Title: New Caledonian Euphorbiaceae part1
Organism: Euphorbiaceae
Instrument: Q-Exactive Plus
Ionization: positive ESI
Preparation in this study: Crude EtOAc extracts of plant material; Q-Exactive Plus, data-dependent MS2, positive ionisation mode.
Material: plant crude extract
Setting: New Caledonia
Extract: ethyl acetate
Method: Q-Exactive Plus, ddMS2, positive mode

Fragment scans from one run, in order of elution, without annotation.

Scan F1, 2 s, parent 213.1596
60.1021  7; 64.0364  100; 83.8412  7; 88.0760  46; 89.1681  7; 96.7744  12
119.1270  7; 130.6558  7; 200.2880  7; 211.2886  7

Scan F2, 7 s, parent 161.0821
54.0345  13; 68.0500  40; 93.0451  61; 95.0607  19; 96.0448  21; 119.0601  22
120.0557  86; 121.0640  34; 134.0712  24; 161.0820  100

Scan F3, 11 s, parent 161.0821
54.0345  15; 68.0500  44; 93.0452  68; 95.0607  19; 96.0447  31; 119.0605  18
120.0558  100; 121.0640  41; 134.0715  20; 161.0822  96

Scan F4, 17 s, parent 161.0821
68.0501  36; 92.0499  13; 93.0451  57; 95.0608  22; 96.0448  20; 119.0604  20
120.0557  90; 121.0641  32; 134.0714  18; 161.0821  100

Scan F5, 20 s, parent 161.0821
54.0345  14; 68.0501  34; 93.0451  68; 95.0608  16; 96.0449  22; 119.0600  25
120.0558  77; 121.0637  25; 134.0713  22; 161.0822  100

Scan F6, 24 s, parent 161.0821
68.0500  35; 79.0295  13; 93.0451  60; 95.0608  23; 96.0448  26; 119.0603  24
120.0558  79; 121.0642  27; 134.0713  20; 161.0821  100

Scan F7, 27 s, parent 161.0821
54.0345  17; 68.0501  43; 93.0450  68; 95.0607  20; 96.0448  31; 119.0605  24
120.0557  94; 121.0638  30; 134.0714  30; 161.0822  100

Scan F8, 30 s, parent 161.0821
68.0501  36; 79.0296  12; 93.0451  77; 95.0607  19; 96.0449  22; 119.0605  19
120.0557  81; 121.0635  20; 134.0711  16; 161.0821  100

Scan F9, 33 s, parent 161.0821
54.0344  23; 68.0500  59; 93.0451  75; 95.0607  26; 96.0449  34; 119.0605  25
120.0559  96; 121.0637  40; 134.0712  32; 161.0822  100

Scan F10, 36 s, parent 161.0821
68.0501  38; 79.0296  18; 93.0450  65; 95.0608  20; 96.0448  22; 111.0552  16
119.0606  17; 120.0558  100; 121.0640  32; 161.0821  91

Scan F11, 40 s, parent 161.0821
54.0344  7; 68.0501  32; 93.0452  51; 95.0607  16; 96.0447  18; 119.0606  19
120.0556  70; 121.0636  17; 134.0712  14; 161.0821  100

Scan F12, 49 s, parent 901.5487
499.2128  25; 517.2235  22; 527.2084  6; 529.2235  25; 535.2357  6; 545.2184  100
546.2217  19; 555.2027  7; 573.2131  28; 605.2390  13

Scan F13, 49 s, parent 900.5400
499.2131  24; 517.2238  29; 527.2083  5; 529.2238  23; 535.2354  6; 545.2186  100
555.2027  8; 561.2131  8; 573.2132  27; 605.2393  12

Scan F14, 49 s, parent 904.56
500.2177  30; 501.2223  23; 518.2278  26; 530.2274  25; 531.2336  33; 545.2192  35
546.2225  99; 547.2253  100; 574.2175  25; 575.2203  26

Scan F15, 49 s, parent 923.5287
551.2061  100; 552.2093  20; 569.2155  7; 585.2131  5; 586.2175  4; 595.1959  18
596.1996  4; 601.2452  5; 627.2205  4; 645.2318  8

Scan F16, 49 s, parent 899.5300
515.2089  20; 516.2165  13; 517.2243  100; 518.2281  10; 545.2192  9; 561.2142  89
562.2192  17; 593.2402  24; 620.2271  9; 621.2348  25

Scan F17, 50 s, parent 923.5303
551.2062  100; 552.2097  62; 553.2131  7; 569.2166  7; 585.2086  6; 586.2216  8
595.1965  20; 596.1992  14; 601.2433  6; 645.2385  8

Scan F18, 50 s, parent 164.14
72.9377  28; 79.0217  2; 89.9402  2; 90.9480  8; 99.9483  2; 113.9638  100
115.9430  3; 131.9742  17

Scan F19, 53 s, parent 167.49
61.0113  21; 62.9906  18; 78.0139  33; 79.0217  59; 90.9481  18; 116.9093  18
134.9197  100; 150.9509  20; 152.9303  30; 157.0108  24

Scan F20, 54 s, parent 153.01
61.0113  24; 63.0071  22; 79.0217  55; 101.0137  37; 109.0111  65; 118.0163  14
122.9422  16; 123.0084  100; 141.0160  16; 148.9770  15

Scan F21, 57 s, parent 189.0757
61.0291  3; 69.0341  100; 70.0374  2; 87.0445  42; 129.0546  11; 146.9737  6
147.0650  8

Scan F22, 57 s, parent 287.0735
50.0122  2; 69.0340  4; 160.9531  6; 177.9553  5; 229.9007  2; 287.0735  100

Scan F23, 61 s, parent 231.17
55.0549  5; 85.9801  62; 96.0811  3; 101.0600  5; 114.0915  100; 115.0949  4
131.1179  19; 148.9701  4; 213.1598  11; 214.1437  6

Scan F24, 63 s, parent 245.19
96.0811  9; 114.0915  100; 132.1018  19; 134.9198  13; 166.9953  9; 167.9537  38
185.0056  9; 185.9643  62; 227.1750  10; 228.1593  49

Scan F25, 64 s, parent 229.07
60.9254  6; 61.0113  100; 114.0914  10; 124.0399  10; 144.9464  7; 150.9509  80
167.0027  10; 168.9612  25; 187.0024  6; 229.0668  10

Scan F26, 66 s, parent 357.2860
96.0812  15; 114.0915  88; 131.1178  31; 209.1647  22; 227.1752  100; 244.2018  54
322.2489  11; 339.2753  14; 340.2589  33; 357.2859  45

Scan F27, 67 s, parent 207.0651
64.0720  9; 91.0547  13; 107.0494  8; 119.0493  22; 145.0283  9; 147.0440  26
175.0391  10; 177.0543  9; 189.0545  100; 207.0648  8

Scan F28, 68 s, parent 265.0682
55.9350  7; 61.0113  30; 62.0191  9; 79.0217  7; 142.9501  92; 181.9664  8
186.9399  20; 204.9485  9; 204.9653  8; 265.0681  100

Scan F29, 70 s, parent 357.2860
96.0811  14; 114.0914  84; 131.1180  29; 209.1648  24; 227.1751  100; 244.2016  57
322.2480  11; 339.2746  12; 340.2587  37; 357.2858  48

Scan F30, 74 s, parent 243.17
84.9600  2; 85.0651  37; 113.0598  26; 114.0914  100; 115.0947  4; 131.1178  13
140.0463  3; 155.0701  2; 181.0493  3; 208.1330  3

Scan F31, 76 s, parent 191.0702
61.0113  4; 63.9689  3; 79.0547  4; 119.0857  7; 131.0491  15; 132.0575  3
135.0803  3; 159.0440  100; 160.0472  6; 191.0701  58

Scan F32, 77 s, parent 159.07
55.9351  88; 57.0342  20; 90.9481  22; 106.9922  17; 107.9506  16; 125.0026  23
128.9508  100; 135.9453  54; 146.9612  36; 153.9557  23

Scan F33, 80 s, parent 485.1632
75.9080  3; 85.0428  4; 102.0915  5; 163.9906  3; 331.1025  3; 339.1023  6
485.1630  100

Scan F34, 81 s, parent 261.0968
69.0340  9; 81.0339  100; 82.0371  2; 99.0443  27; 115.0393  5; 141.0544  9
159.0651  7; 192.9618  9

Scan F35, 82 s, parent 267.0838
79.0217  12; 91.0576  9; 144.9472  47; 211.0048  7; 260.1679  7; 267.0833  100

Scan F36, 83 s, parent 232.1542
55.0549  6; 69.0704  5; 83.0495  8; 96.0812  4; 101.0601  4; 111.0442  11
114.0915  100; 115.0948  5; 132.1019  20; 214.1437  26

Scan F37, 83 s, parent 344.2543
89.0601  6; 96.0811  5; 114.0915  100; 131.1178  20; 181.0495  4; 227.1751  36
228.1592  14; 244.2020  13; 326.2435  14; 327.2261  12

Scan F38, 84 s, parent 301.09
62.0191  100; 64.9159  7; 64.9196  13; 71.9297  5; 134.9194  4; 151.9590  4
161.9430  12; 179.9535  6; 223.9432  15; 301.0903  4

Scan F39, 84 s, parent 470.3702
96.0810  18; 114.0914  100; 209.1646  42; 227.1751  84; 244.2017  45; 322.2488  30
340.2589  41; 357.2855  51; 453.3436  24; 470.3700  46

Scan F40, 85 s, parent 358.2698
96.0811  11; 114.0915  100; 132.1019  11; 209.1646  11; 227.1752  37; 228.1592  64
245.1856  30; 340.2586  13; 341.2430  19; 358.2698  20

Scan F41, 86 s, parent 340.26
69.0705  17; 96.0811  75; 113.1075  28; 114.0915  100; 209.1647  88; 226.1911  10
227.1752  47; 228.1593  12; 322.2490  27; 340.2578  51

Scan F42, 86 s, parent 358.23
96.0811  11; 114.0915  100; 131.1178  6; 132.1019  10; 209.1643  8; 227.1752  35
228.1592  54; 245.1857  25; 340.2595  12; 341.2421  14

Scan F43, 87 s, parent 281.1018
55.0185  19; 81.0340  100; 191.0698  34; 204.0780  39; 206.0565  20; 220.0724  31
221.0806  65; 234.0885  24; 235.0959  21; 263.0908  28

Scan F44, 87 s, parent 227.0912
100.1123  26; 139.0753  23; 166.0623  26; 167.0038  12; 167.0701  100; 178.0623  79
181.0858  25; 183.0653  11; 195.0653  16; 209.0806  34

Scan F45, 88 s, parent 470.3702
114.0915  100; 209.1646  45; 226.1908  26; 227.1752  90; 244.2020  45; 322.2488  36
340.2593  42; 357.2859  51; 453.3427  25; 470.3695  53

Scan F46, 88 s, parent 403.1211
64.1072  7; 64.1107  34; 95.1808  2; 107.2748  3; 112.3488  3; 203.4787  3
343.0984  5; 367.2242  3; 403.1205  100

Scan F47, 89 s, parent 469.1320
114.0915  27; 147.0439  39; 175.0392  23; 189.0543  24; 203.0527  80; 215.0310  25
227.1760  39; 247.0576  27; 322.2484  20; 409.1099  100

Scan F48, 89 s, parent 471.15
114.0915  100; 209.1644  37; 227.0919  41; 227.1747  75; 249.0736  68; 277.0680  34
309.0935  55; 322.2480  37; 340.2607  36; 357.2860  49

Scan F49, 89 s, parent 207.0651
91.0545  14; 119.0492  35; 145.0278  7; 147.0439  30; 175.0389  13; 177.0543  10
184.9692  9; 189.0544  100; 190.0575  8; 207.0642  9

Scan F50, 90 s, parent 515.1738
92.9973  6; 93.8653  6; 154.1927  5; 331.1011  7; 346.2969  6; 369.1134  5
473.1085  7; 503.6115  6; 515.1733  100

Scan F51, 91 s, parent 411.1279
121.9146  6; 147.0445  10; 189.0547  38; 215.0525  9; 328.7792  6; 367.7096  7
387.7046  6; 411.1242  100

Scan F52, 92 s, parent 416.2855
89.0601  100; 133.0862  28; 160.9116  4; 289.8186  4

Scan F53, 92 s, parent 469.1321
64.0748  63; 114.0914  10; 175.0383  7; 203.0525  100; 207.0655  9; 227.1754  9
229.0476  9; 245.0643  8; 265.0674  11; 469.1294  32

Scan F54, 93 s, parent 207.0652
65.9586  11; 91.0547  18; 119.0493  35; 145.0286  16; 147.0441  33; 175.0385  25
177.0547  16; 184.9689  28; 189.0544  100; 207.0650  14

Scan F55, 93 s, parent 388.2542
87.0448  3; 89.0601  100; 114.0915  15; 115.0950  9; 133.0858  36; 270.0481  2
309.1866  3

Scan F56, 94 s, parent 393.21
59.0884  1; 71.0858  2; 96.9361  1; 149.0231  12; 150.0266  6; 266.1833  21
393.2091  100

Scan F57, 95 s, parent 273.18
79.0217  12; 90.9481  9; 105.9174  12; 114.0915  100; 132.1021  10; 133.9482  12
135.9276  8; 142.0860  8; 151.9589  21; 195.9488  17

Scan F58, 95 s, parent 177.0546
91.0546  14; 93.0702  48; 103.0544  11; 105.0701  19; 117.0336  21; 121.0648  48
128.9507  11; 145.0283  58; 149.0595  100; 177.0544  57

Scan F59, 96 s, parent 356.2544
85.0652  11; 96.0811  8; 113.0598  10; 113.1074  3; 114.0915  100; 131.1179  11
190.1227  5; 208.1331  20; 227.1752  14; 244.2014  4

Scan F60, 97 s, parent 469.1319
88.0625  1; 245.0631  40; 246.0661  2; 265.0690  7; 329.3133  1; 337.3397  2
469.1312  100
